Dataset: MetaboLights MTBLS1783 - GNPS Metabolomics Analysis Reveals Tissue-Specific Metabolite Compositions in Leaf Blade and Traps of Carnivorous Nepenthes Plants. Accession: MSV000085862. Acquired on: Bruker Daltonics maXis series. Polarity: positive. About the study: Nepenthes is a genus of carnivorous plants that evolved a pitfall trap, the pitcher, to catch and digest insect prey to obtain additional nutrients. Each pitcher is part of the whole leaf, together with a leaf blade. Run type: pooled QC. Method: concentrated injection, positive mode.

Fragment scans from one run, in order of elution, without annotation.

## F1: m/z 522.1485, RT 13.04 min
vs over 50%: m/z 360.097
s 15 to 50%: m/z 359.090 361.104
m 4 to 15%: m/z 127.867 233.139 251.137 276.149 287.101 294.999 303.107 305.113 315.108 316.111 317.085 331.100 333.104 343.101 344.110 346.084 360.174 362.110 400.073 506.142
w up to 4%: m/z 187.077 285.087 300.073 319.099 332.109 340.693 341.122 348.089 359.962 361.962 364.070 374.067 487.365

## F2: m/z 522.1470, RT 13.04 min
vs over 50%: m/z 360.102 361.107
s 15 to 50%: m/z 343.097 346.076 359.091
m 4 to 15%: m/z 69.041 85.029 177.056 201.057 203.142 203.180 226.079 240.296 244.084 308.223 315.097 317.085 318.092 330.966 333.118 344.102 345.103 360.141 360.168 361.145 362.120 363.104 367.097 504.363
w up to 4%: m/z 97.043 332.111 347.086 347.301 503.145

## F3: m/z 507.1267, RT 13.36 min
vs over 50%: m/z 345.075
s 15 to 50%: m/z 317.083
m 4 to 15%: m/z 138.096 318.085 343.099 344.107 346.081 507.133
w up to 4%: m/z 172.972 315.108 505.111

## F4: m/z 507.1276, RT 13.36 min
vs over 50%: m/z 345.075
s 15 to 50%: m/z 317.080 346.085
m 4 to 15%: m/z 205.102 318.079 343.104
w up to 4%: m/z 344.106 345.180 345.886 347.095

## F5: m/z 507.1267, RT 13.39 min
vs over 50%: m/z 345.076
s 15 to 50%: m/z 317.080 346.078
m 4 to 15%: m/z 126.065 297.083 318.081 343.094 347.076 507.124
w up to 4%: m/z 197.854 223.196 344.092 452.275

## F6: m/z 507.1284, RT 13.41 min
vs over 50%: m/z 345.075
s 15 to 50%: m/z 317.080 346.078
m 4 to 15%: m/z 318.085
w up to 4%: m/z 347.080 507.123

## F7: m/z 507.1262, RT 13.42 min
vs over 50%: m/z 345.075
s 15 to 50%: m/z 317.081
m 4 to 15%: m/z 346.084
w up to 4%: m/z 318.082 341.901

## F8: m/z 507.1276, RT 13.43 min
vs over 50%: m/z 317.081 345.075
s 15 to 50%: m/z 346.079
m 4 to 15%: m/z 318.084 347.079
w up to 4%: m/z 188.071 316.103 344.166

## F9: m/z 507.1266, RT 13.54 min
vs over 50%: m/z 345.075
s 15 to 50%: m/z 317.080 346.080
m 4 to 15%: m/z 318.085 347.079 507.126

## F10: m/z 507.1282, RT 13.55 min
vs over 50%: m/z 345.075
s 15 to 50%: m/z 317.080 346.079
m 4 to 15%: m/z 318.083 347.084

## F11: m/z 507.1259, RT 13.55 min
vs over 50%: m/z 345.075
s 15 to 50%: m/z 317.081
m 4 to 15%: m/z 318.086 346.080

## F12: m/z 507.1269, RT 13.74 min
vs over 50%: m/z 345.075
s 15 to 50%: m/z 317.080 346.080
m 4 to 15%: m/z 318.086
w up to 4%: m/z 507.127

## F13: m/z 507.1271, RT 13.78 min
vs over 50%: m/z 345.075
s 15 to 50%: m/z 317.081 346.079
m 4 to 15%: m/z 318.084
w up to 4%: m/z 347.082

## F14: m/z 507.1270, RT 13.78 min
vs over 50%: m/z 345.075
s 15 to 50%: m/z 317.081 346.079
m 4 to 15%: m/z 318.083
w up to 4%: m/z 347.081

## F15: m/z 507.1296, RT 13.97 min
vs over 50%: m/z 345.076
s 15 to 50%: m/z 317.079 346.078
m 4 to 15%: m/z 318.083 343.093 344.103 347.077 507.131

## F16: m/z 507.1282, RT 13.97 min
vs over 50%: m/z 345.076
s 15 to 50%: m/z 317.080 346.077
m 4 to 15%: m/z 70.037 163.996 221.029 318.084 507.125
w up to 4%: m/z 302.871 319.091 343.097 344.106 348.081

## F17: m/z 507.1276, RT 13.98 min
vs over 50%: m/z 345.076
s 15 to 50%: m/z 317.079 346.080
m 4 to 15%: m/z 318.090 344.101 347.084
w up to 4%: m/z 61.030 111.083

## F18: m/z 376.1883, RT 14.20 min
vs over 50%: m/z 361.165
s 15 to 50%: m/z 119.050 213.090 214.097 362.162
m 4 to 15%: m/z 89.037 91.054 167.084 186.099 195.094 198.071 212.084 227.037 272.077 284.035 287.122 288.131 303.888 307.092 317.803

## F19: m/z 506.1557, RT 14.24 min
vs over 50%: m/z 343.096 344.103
s 15 to 50%: m/z 329.081 345.079 345.112
m 4 to 15%: m/z 149.097 172.982 239.748 301.083 317.079 318.086 327.098 343.128 343.175 344.059 344.179 346.087 346.119 383.088 388.101 429.015
w up to 4%: m/z 315.102 317.117 347.090 349.070 473.067

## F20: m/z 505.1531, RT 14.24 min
vs over 50%: m/z 343.097 344.105
s 15 to 50%: m/z 317.080
m 4 to 15%: m/z 173.891 232.091 316.109 328.118 329.082 343.151 344.169 345.073 345.102 369.204 415.004 436.022
w up to 4%: m/z 230.951 309.938 330.087

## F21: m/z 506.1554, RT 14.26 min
vs over 50%: m/z 343.096 344.104
s 15 to 50%: m/z 345.106
m 4 to 15%: m/z 231.104 300.083 315.101 317.079 330.088 343.189 345.072 346.078 346.116
w up to 4%: m/z 99.042 229.070 294.734 321.041 329.082

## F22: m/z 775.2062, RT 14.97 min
vs over 50%: m/z 461.104
s 15 to 50%: m/z 462.104 613.148 623.161 624.152 775.205
m 4 to 15%: m/z 97.029 448.094 460.085 463.105 469.202 492.115 595.161 623.088 624.549 625.158

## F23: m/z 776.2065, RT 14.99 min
vs over 50%: m/z 461.103
s 15 to 50%: m/z 462.105 613.155 614.153 623.152 776.210
m 4 to 15%: m/z 245.076 343.038 449.111 457.409 461.154 461.317 463.109 463.375 504.126 522.312 536.190 557.256 611.894 612.137 623.259 624.163 625.160 649.983 773.199
w up to 4%: m/z 449.088

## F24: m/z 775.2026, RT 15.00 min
vs over 50%: m/z 461.099
s 15 to 50%: m/z 462.103 613.156 614.162 623.152 775.198
m 4 to 15%: m/z 153.018 449.113 450.098 460.093 460.682 461.181 462.173 505.145 519.130 612.136 624.143 625.166 769.790
w up to 4%: m/z 433.099 488.087 576.118 622.553 746.165

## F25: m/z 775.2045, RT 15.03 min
vs over 50%: m/z 461.102 623.158
s 15 to 50%: m/z 462.111 613.148 614.155 624.164 626.164 775.207
m 4 to 15%: m/z 207.066 244.723 305.156 342.087 428.160 433.112 460.094 460.880 463.107 492.102 492.154 547.136 550.137 568.480 612.141 615.162 615.212 615.508 627.173 773.268
w up to 4%: m/z 462.804 604.682

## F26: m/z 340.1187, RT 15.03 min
vs over 50%: m/z 340.120
m 4 to 15%: m/z 95.015 123.009 138.028 156.148 184.204 199.063 210.090 212.078 240.070 242.090 264.065 267.081 276.066 279.086 283.040 287.153 295.043 310.068 311.072 311.203

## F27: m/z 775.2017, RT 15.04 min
vs over 50%: m/z 461.099
s 15 to 50%: m/z 462.105 613.154 623.153 775.204
m 4 to 15%: m/z 360.842 449.103 462.786 491.102 568.135 595.142 612.151 613.588 614.155 624.158
w up to 4%: m/z 460.098 461.148 462.926 463.115

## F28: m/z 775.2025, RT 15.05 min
vs over 50%: m/z 461.104
s 15 to 50%: m/z 462.104 613.153 623.154 624.163 775.200
m 4 to 15%: m/z 123.039 360.280 370.079 448.087 449.096 460.099 460.518 463.102 465.222 521.300 567.132 593.124 594.134 612.090 614.145 625.164 629.572 755.471
w up to 4%: m/z 612.131 629.439

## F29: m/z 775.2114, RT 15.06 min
vs over 50%: m/z 461.102 775.202
s 15 to 50%: m/z 613.150 614.160 623.158
m 4 to 15%: m/z 137.059 401.887 462.110 464.107 576.118 612.159 613.263 615.153 624.152 625.220 625.559 626.181 734.973 771.901

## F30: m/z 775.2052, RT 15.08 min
vs over 50%: m/z 461.100
s 15 to 50%: m/z 462.107 623.153 624.148
m 4 to 15%: m/z 449.094 460.092 460.259 460.675 461.044 463.109 491.121 594.143 612.124 613.152 614.171 615.133 615.162 624.226 625.174 626.163 629.096 775.199

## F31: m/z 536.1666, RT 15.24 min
vs over 50%: m/z 342.087
s 15 to 50%: m/z 358.085 374.115
m 4 to 15%: m/z 139.037 180.090 276.160 307.061 313.082 323.174 341.075 341.111 343.088 343.106 344.116 345.759 373.107 375.088 391.765 506.111

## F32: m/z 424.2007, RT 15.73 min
vs over 50%: m/z 424.200
s 15 to 50%: m/z 95.086 191.974 293.974 330.048
m 4 to 15%: m/z 359.215

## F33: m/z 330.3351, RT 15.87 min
vs over 50%: m/z 330.333
s 15 to 50%: m/z 57.070 179.032
m 4 to 15%: m/z 70.063 85.101 103.021 129.015 143.071 160.968 239.889 287.067 313.107

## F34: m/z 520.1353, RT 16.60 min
vs over 50%: m/z 358.085
s 15 to 50%: m/z 329.077 359.088
m 4 to 15%: m/z 69.033 119.083 190.058 209.084 294.831 300.081 329.122 330.082 357.069 357.098 357.999 360.086

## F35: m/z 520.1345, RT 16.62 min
vs over 50%: m/z 358.083
s 15 to 50%: m/z 329.076 359.087
m 4 to 15%: m/z 73.033 300.079 330.075 341.069 356.068 357.073
w up to 4%: m/z 99.043 119.085 275.078 331.101 358.168

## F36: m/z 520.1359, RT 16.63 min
vs over 50%: m/z 358.084
s 15 to 50%: m/z 359.087
m 4 to 15%: m/z 85.029 328.073 329.080 330.085 331.096 357.076 360.086
w up to 4%: m/z 300.074 329.242 344.092

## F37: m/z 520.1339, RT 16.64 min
vs over 50%: m/z 358.084
s 15 to 50%: m/z 359.087
m 4 to 15%: m/z 85.027 329.083 330.088 357.075 359.195 360.092
w up to 4%: m/z 286.096 328.071 333.079

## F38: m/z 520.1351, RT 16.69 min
vs over 50%: m/z 358.084
s 15 to 50%: m/z 359.087
m 4 to 15%: m/z 300.081 329.082 330.085 357.075 360.090
w up to 4%: m/z 328.075 331.088

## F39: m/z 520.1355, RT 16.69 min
vs over 50%: m/z 358.083
s 15 to 50%: m/z 359.087
m 4 to 15%: m/z 329.080 357.075
w up to 4%: m/z 300.079 328.067

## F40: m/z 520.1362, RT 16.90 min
vs over 50%: m/z 358.082
m 4 to 15%: m/z 57.070 86.097 91.037 97.027 97.099 184.082 300.081 302.083 330.082 331.094 344.068 355.386 356.073 357.080 359.091 378.764 460.944 501.190
w up to 4%: m/z 329.073
